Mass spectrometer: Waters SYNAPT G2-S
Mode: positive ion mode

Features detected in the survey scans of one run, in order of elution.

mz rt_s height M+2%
291.131 197 1.4e4 -
247.133 197 8.4e3 -
275.127 197 8.0e3 -
409.145 197 7.6e3 -
269.150 197 7.1e3 -
287.126 197 5.5e3 -
329.159 197 5.2e3 -
201.127 197 5.0e3 -
427.157 197 4.9e3 -
318.064 197 3.8e3 -
159.117 197 3.7e3 -
345.152 202 1.1e5 -
272.186 202 7.0e4 -
330.227 202 2.9e4 -
160.043 202 2.7e4 -
483.145 202 2.1e4 -
267.122 202 1.3e4 -
114.038 202 8.6e3 -
473.198 202 7.7e3 -
351.102 202 5.5e3 -
188.071 202 5.3e3 -
307.116 202 4.1e3 -
374.253 202 3.9e3 -
130.066 202 3.6e3 -
284.186 206 8.4e4 -
305.186 206 2.3e4 -
385.146 206 1.0e4 -
120.081 206 1.0e4 -
180.102 206 7.8e3 -
287.146 206 7.6e3 -
203.071 209 2.5e4 -
349.092 214 8.6e4 -
501.153 214 9.6e3 -
336.074 214 4.3e3 -
193.051 214 4.1e3 -
545.143 217 1.4e5 9
369.111 217 4.5e4 -
462.233 217 2.0e4 6
325.122 217 1.6e4 -
332.243 217 1.4e4 -
